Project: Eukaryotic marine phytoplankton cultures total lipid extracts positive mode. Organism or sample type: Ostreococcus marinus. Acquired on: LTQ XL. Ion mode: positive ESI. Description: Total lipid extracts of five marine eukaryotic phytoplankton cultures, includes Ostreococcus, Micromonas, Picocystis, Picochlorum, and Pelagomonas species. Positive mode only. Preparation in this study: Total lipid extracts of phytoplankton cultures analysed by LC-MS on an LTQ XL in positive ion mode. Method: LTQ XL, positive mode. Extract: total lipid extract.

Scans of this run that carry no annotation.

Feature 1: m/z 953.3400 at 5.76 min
588.3798 4
615.1255 6
619.3080 3
629.2335 5
643.1782 90
644.3077 11
647.2817 5
657.1917 10
674.4337 9
675.1744 100
676.2450 8
835.3230 7
921.2210 15
925.3580 5

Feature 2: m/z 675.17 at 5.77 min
529.2292 10
557.2261 20
560.2121 8
587.2397 12
588.2481 27
603.2674 3
615.1390 34
616.2402 7
619.2083 13
629.2336 40
643.1981 100
644.2387 4
647.2460 41
657.1618 22

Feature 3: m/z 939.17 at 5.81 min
589.2360 7
616.1733 13
617.1836 39
627.1705 12
628.2407 8
629.2722 9
633.3777 7
643.1332 25
659.2668 16
660.4426 21
661.1931 100
662.2402 10
867.3954 12
895.2467 26

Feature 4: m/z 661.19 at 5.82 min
557.3288 13
573.1494 10
574.2060 15
589.1201 16
600.2170 7
601.1507 34
605.1274 9
615.1182 15
617.1824 100
618.2399 10
628.2230 6
629.3519 8
633.2399 23
643.2050 29

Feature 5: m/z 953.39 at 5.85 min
557.2845 3
588.2682 4
615.1708 8
629.2473 6
643.1400 81
644.1089 14
647.2756 5
657.2834 9
675.0870 100
676.2014 10
835.4894 5
921.2565 16
925.3707 3

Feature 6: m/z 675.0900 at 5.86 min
529.2105 9
557.2761 23
560.1183 10
587.2451 12
588.3193 31
615.0529 39
616.1627 11
619.2064 17
629.1694 39
643.1314 100
644.1846 7
647.2073 46
648.1799 5
657.1703 24

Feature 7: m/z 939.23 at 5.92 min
557.2410 8
589.2971 8
616.1673 11
617.1530 45
618.2542 6
627.1727 8
629.2480 10
643.1660 28
659.1441 12
660.3248 14
661.1556 100
662.0992 18
867.3654 12
895.2425 29

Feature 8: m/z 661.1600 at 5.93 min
557.1945 20
573.3885 8
574.3116 16
589.1776 21
601.2109 35
605.1964 7
615.2080 19
617.0778 100
618.2050 14
628.2064 7
629.1574 6
633.1002 21
643.1736 31
644.2647 8

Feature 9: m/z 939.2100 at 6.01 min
557.2719 5
589.2470 6
615.1382 6
616.2354 11
617.2053 34
627.2030 7
628.2637 5
643.1663 20
644.1094 7
659.2012 12
661.0827 100
662.1060 14
867.3646 11
895.2984 20

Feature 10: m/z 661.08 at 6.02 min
502.2623 8
530.3145 9
557.2664 20
573.2517 11
574.2424 16
589.1314 18
601.0402 38
602.2347 9
615.2745 33
616.3967 12
617.1661 100
618.0986 21
633.1758 28
643.1340 46

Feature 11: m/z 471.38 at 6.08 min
169.1764 35
171.0076 23
261.3138 34
329.1401 40
372.3407 35
412.1506 26
415.2357 24
427.0879 32
442.0849 49
443.0847 21
444.4872 24
453.2589 100
455.2372 27
464.8069 28

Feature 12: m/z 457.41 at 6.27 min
195.1182 18
298.1038 19
313.3412 20
354.0656 17
361.1140 15
380.3755 19
389.1660 17
394.4005 16
421.1411 59
429.1485 100
438.1119 15
439.2389 59
441.0586 27
442.0984 15
